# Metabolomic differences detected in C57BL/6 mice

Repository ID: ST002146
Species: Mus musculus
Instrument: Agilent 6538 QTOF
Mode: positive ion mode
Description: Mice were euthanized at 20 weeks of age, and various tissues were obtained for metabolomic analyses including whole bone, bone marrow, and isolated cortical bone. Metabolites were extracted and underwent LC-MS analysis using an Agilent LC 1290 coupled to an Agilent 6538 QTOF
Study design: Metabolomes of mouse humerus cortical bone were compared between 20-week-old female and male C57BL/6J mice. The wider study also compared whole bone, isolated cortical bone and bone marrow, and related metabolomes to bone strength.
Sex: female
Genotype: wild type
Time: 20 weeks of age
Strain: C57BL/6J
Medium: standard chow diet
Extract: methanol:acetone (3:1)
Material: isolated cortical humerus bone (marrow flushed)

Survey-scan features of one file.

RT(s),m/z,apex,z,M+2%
29,320.949,1.5e3,-,-
30,132.984,1.1e4,-,-
30,243.936,3.7e3,-,-
30,171.146,2.4e3,-,-
30,203.026,1.6e3,-,-
30,399.298,1.4e3,-,-
32,166.128,3.5e3,-,-
32,369.252,2.0e3,-,-
32,158.013,1.4e3,-,-
33,256.957,4.5e3,-,-
33,160.031,2.5e3,-,-
33,298.022,2.3e3,-,-
33,252.965,1.9e3,-,-
34,362.917,1.0e4,-,-
34,175.030,4.3e3,-,-
34,319.145,3.5e3,-,-
34,245.095,3.4e3,-,-
34,190.039,2.9e3,-,-
34,233.072,1.9e3,-,-
34,269.985,1.6e3,-,-
34,295.936,1.6e3,-,-
34,420.875,1.5e3,-,-
34,111.088,1.3e3,-,-
36,268.958,4.7e3,-,-
36,231.053,3.5e3,-,-
36,240.224,1.7e3,-,-
36,463.296,1.4e3,-,-
37,217.097,8.8e3,-,-
37,135.001,7.0e3,-,-
38,162.992,9.0e3,1,-
38,213.007,2.2e3,-,-
38,108.910,1.4e3,-,-
40,291.116,2.5e3,-,-
40,296.990,1.8e3,-,-
40,259.108,1.7e3,-,-
41,295.087,5.5e3,1,-
41,255.054,3.7e3,-,-
41,331.204,2.2e3,-,-
41,638.903,1.3e3,-,-
42,118.120,1.1e4,-,-
42,217.103,8.8e3,1,-
42,184.977,8.3e3,-,-
42,291.110,2.7e3,-,-
42,333.144,1.9e3,-,-
42,203.061,1.9e3,-,-
42,191.024,1.8e3,-,-
44,282.277,1.8e3,-,-
44,507.324,1.7e3,-,-
44,355.148,1.5e3,-,-
45,192.155,1.8e3,-,-
48,439.127,5.7e3,-,-
53,367.216,4.7e3,-,-
53,341.203,3.3e3,-,-
56,653.374,1.1e4,-,-
59,785.451,1.0e4,-,-
60,463.267,9.6e3,-,-
60,318.294,9.5e3,-,-
60,447.283,8.6e3,-,-
60,707.477,8.6e3,-,-
60,403.234,8.5e3,-,-
60,179.140,7.7e3,-,-
60,358.222,7.5e3,-,-
60,823.364,6.7e3,-,-
60,258.275,6.4e3,-,-
60,679.436,6.4e3,-,-
60,611.366,6.1e3,-,-
60,661.480,6.1e3,-,-
60,909.345,5.9e3,-,-
60,397.195,5.4e3,-,-
60,699.415,5.3e3,-,-
60,280.259,4.8e3,-,-
60,705.499,4.4e3,-,-
60,367.230,4.1e3,-,-
62,375.210,1.0e4,-,-
62,540.337,1.0e4,-,-
62,586.422,9.8e3,-,-
62,658.505,9.6e3,-,-
62,536.278,9.1e3,-,-
62,197.109,8.7e3,-,-
62,678.276,8.7e3,-,-
62,166.083,8.7e3,-,-
62,776.577,8.6e3,1,-
62,182.113,8.4e3,-,-
62,315.156,8.3e3,-,-
62,176.141,8.2e3,-,-
62,542.400,7.4e3,-,-
62,656.293,7.1e3,-,-
62,240.176,6.9e3,-,-
62,110.093,6.5e3,-,-
62,549.201,6.1e3,-,-
62,465.252,5.3e3,-,-
63,505.172,9.8e3,-,-
63,500.384,9.7e3,-,-
63,105.068,9.3e3,-,-
63,810.512,6.0e3,-,-
63,456.361,5.4e3,-,-
64,735.330,1.0e4,1,-
64,172.130,7.4e3,-,-
64,154.120,7.0e3,-,-
64,808.562,6.6e3,-,-
64,456.160,4.9e3,-,-
64,435.178,3.5e3,-,-
66,156.996,8.3e3,-,-
66,806.556,5.7e3,-,-
68,730.557,4.9e3,-,-
68,860.498,4.6e3,-,-
68,703.237,4.0e3,-,-
68,739.230,2.9e3,-,-
70,660.478,1.0e4,-,-
70,354.244,8.5e3,-,-
70,236.028,4.5e3,-,-
70,327.046,3.3e3,-,-
70,555.461,2.6e3,-,-
70,568.239,2.5e3,-,-
70,562.253,2.3e3,-,-
71,399.207,1.1e4,-,-
71,662.437,6.8e3,-,-
71,766.521,4.4e3,-,-
72,442.076,7.1e3,-,-
72,808.572,5.6e3,-,-
72,540.442,5.6e3,-,-
74,512.412,7.5e3,1,-
74,420.090,6.8e3,-,-
74,606.217,4.3e3,-,-
74,593.094,2.6e3,-,-
75,646.600,4.1e3,-,-
75,599.489,3.0e3,-,-
75,628.598,2.5e3,-,-
76,311.198,9.0e3,-,-
76,618.446,6.3e3,-,-
76,328.230,6.0e3,-,-
76,379.236,3.6e3,-,-
76,250.174,3.2e3,-,-
76,612.493,2.7e3,-,-
76,585.470,2.3e3,-,-
78,266.170,8.0e3,-,-
78,232.149,7.3e3,-,-
78,728.415,5.4e3,-,-
78,411.227,5.0e3,-,-
78,774.582,4.5e3,-,-
78,162.012,4.1e3,-,-
78,302.191,4.1e3,-,-
78,684.558,3.5e3,-,-
78,667.468,3.4e3,-,-
79,662.473,1.0e4,-,-
79,751.498,9.0e3,-,-
79,310.218,8.4e3,-,-
79,391.201,7.9e3,-,-
79,259.108,7.1e3,-,-
79,433.215,7.0e3,-,-
79,281.069,6.8e3,-,-
79,209.036,5.4e3,-,-
79,425.210,5.0e3,-,-
79,158.149,4.0e3,-,-
79,926.594,3.9e3,-,-
79,718.500,3.6e3,-,-
79,546.303,3.6e3,-,-
79,431.197,3.5e3,-,-
79,631.295,3.5e3,-,-
79,252.152,3.4e3,-,-
79,760.572,3.3e3,-,-
79,132.099,3.3e3,-,-
79,429.372,3.3e3,-,-
79,500.298,2.8e3,-,-
79,454.379,2.7e3,-,-
79,285.124,2.6e3,-,-
81,838.542,9.9e3,1,-
81,642.503,9.3e3,-,-
81,528.262,7.7e3,-,-
81,142.082,7.6e3,-,-
81,337.116,7.0e3,-,-
81,644.365,6.7e3,-,-
81,882.569,6.0e3,1,-
81,206.035,5.9e3,-,-
81,436.086,5.8e3,-,-
81,508.146,5.4e3,-,-
81,407.196,5.0e3,-,-
81,652.468,4.9e3,-,-
81,634.445,4.7e3,-,-
81,343.216,4.5e3,-,-
81,233.082,4.5e3,-,-
81,218.134,3.9e3,-,-
81,511.122,3.8e3,-,-
81,435.229,3.8e3,-,-
81,677.488,3.4e3,-,-
81,641.499,3.3e3,-,-
81,502.276,3.2e3,-,-
81,427.357,3.2e3,-,-
81,770.590,3.0e3,-,-
81,736.330,3.0e3,-,-
81,617.504,2.9e3,-,-
81,208.092,2.7e3,-,-
81,700.547,2.6e3,-,-
81,424.335,2.4e3,-,-
82,628.493,6.9e3,-,-
82,220.090,5.6e3,-,-
82,643.517,4.8e3,-,-
82,222.071,4.8e3,-,-
82,705.573,4.7e3,-,-
82,659.272,4.7e3,-,-
